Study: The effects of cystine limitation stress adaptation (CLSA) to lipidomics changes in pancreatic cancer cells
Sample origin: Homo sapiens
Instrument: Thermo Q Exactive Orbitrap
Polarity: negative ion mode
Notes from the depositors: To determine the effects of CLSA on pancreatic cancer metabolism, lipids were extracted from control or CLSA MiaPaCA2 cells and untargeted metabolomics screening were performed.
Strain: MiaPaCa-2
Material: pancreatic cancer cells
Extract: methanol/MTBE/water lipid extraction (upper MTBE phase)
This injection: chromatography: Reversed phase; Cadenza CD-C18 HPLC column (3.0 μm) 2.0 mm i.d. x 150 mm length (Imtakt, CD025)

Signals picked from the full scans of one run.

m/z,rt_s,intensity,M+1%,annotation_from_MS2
911.5708,1116,2.9e6,55,PI 40:5; C49H85O13P [M-H]-
794.5391,1116,1.1e6,-,
697.4861,1116,6.7e5,-,
828.5804,1119,6.9e7,54,
708.5013,1119,1.1e6,-,C40H72NO7P [M-H]-
722.5166,1121,5.5e6,50,C41H74NO7P [M-H]-
862.6031,1121,3.9e6,58,
773.5868,1121,3.6e6,38,C41H81N2O6P [M+HCOO]-
885.5556,1121,2.9e6,64,C47H83O13P [M-H]-
764.5289,1123,6.0e7,49,C43H76NO8P [M-H]-
790.5434,1123,1.3e7,49,PE 40:6; C45H78NO8P [M-H]-
909.5548,1123,1.9e6,57,PI 40:6; C49H83O13P [M-H]-
802.5652,1125,1.4e8,46,
870.5538,1125,8.4e5,37,
738.5114,1126,6.0e7,47,PE 36:4; C41H74NO8P [M-H]-
810.5334,1126,9.0e5,26,
859.5397,1126,8.6e5,-,C45H81O13P [M-H]-
706.3435,1128,1.6e6,34,
878.5975,1128,1.3e6,37,
714.5118,1130,4.5e7,43,
836.5874,1130,1.9e7,52,
834.5333,1130,1.8e7,50,
688.4965,1132,3.3e7,42,
662.4791,1132,2.8e6,-,PE 30:0; C35H70NO8P [M-H]-
772.5341,1134,1.5e7,49,
764.5529,1134,3.0e6,40,
746.5164,1137,7.8e7,46,
744.5667,1137,4.3e7,50,C40H77NO8 [M+HCOO]-
852.5826,1137,2.0e6,55,
736.5329,1137,1.3e6,64,
710.5169,1137,1.3e6,-,
854.5981,1140,1.5e7,50,C46H84NO8P [M+HCOO]-
568.4962,1140,4.3e6,-,
862.6018,1140,8.3e5,-,
810.5702,1142,1.1e7,52,
866.5978,1142,1.6e6,72,
899.5715,1142,6.4e5,-,C48H85O13P [M-H]-
740.5270,1145,3.5e7,47,
861.5561,1145,3.1e7,53,
828.5805,1145,2.6e7,52,
873.5557,1145,6.4e5,-,PI 37:3; C46H83O13P [M-H]-
835.5383,1147,3.7e7,48,PI 34:1; C43H81O13P [M-H]-
145.0516,1147,1.8e6,-,
774.5491,1148,9.6e6,61,C45H78NO7P [M-H]-
838.5508,1148,1.2e6,-,
231.9321,1148,1.1e6,-,
248.9734,1148,9.5e5,-,
885.5556,1150,1.5e8,54,
816.5807,1150,2.4e7,50,C43H82NO8P [M+HCOO]-
714.5118,1150,2.2e7,41,PE 34:2; C39H74NO8P [M-H]-
911.5706,1150,5.1e6,61,PI 40:5; C49H85O13P [M-H]-
760.5552,1150,3.3e6,50,
773.5390,1150,2.4e6,-,
953.5445,1150,1.1e6,-,
734.5383,1152,4.1e6,33,
713.2928,1152,1.3e6,-,
840.5804,1152,1.1e6,-,
749.5870,1155,1.2e7,46,
786.5343,1155,1.1e7,44,
809.5232,1155,3.7e6,-,C41H79O13P [M-H]-
864.6188,1155,3.2e6,58,C48H86NO7P [M+HCOO]-
790.5656,1157,5.4e7,45,
752.5296,1157,8.4e5,28,
748.5337,1159,7.8e7,44,
747.5216,1159,4.0e7,-,
764.5520,1159,2.3e7,49,
810.5324,1160,4.6e6,51,
788.5859,1160,3.3e6,61,
904.6139,1160,9.0e5,64,
812.5857,1162,6.9e7,48,
760.5189,1162,2.8e7,46,C40H75NO10P-
838.6032,1162,2.1e7,53,
837.5540,1162,9.3e6,26,
880.5749,1162,6.3e5,-,
880.6130,1165,6.2e6,57,
842.5994,1165,3.9e6,51,
764.5256,1165,3.1e6,53,
734.5012,1165,2.8e6,44,
736.5535,1167,2.3e7,46,
766.5445,1167,1.0e7,46,
762.5704,1169,2.9e7,47,
854.5982,1169,1.5e7,53,
774.5495,1169,7.0e6,55,
761.5865,1169,3.1e6,-,
786.5707,1169,2.8e6,41,
778.5433,1169,1.9e6,47,
721.5066,1169,1.7e6,-,
812.5494,1169,8.9e5,-,
878.5979,1172,5.3e6,48,
722.5831,1172,9.9e5,-,
722.5700,1172,7.8e5,-,
722.5168,1174,1.5e8,47,
790.5079,1174,1.2e6,61,
746.5826,1174,1.2e6,42,
582.5117,1174,1.0e6,-,C35H68NO5-
698.5174,1176,1.8e6,38,C39H73NO7P-
728.5274,1179,1.5e7,46,PE 35:2; C40H76NO8P [M-H]-
861.5562,1179,9.6e6,49,
752.5286,1179,6.2e6,51,
814.6014,1179,5.5e6,47,
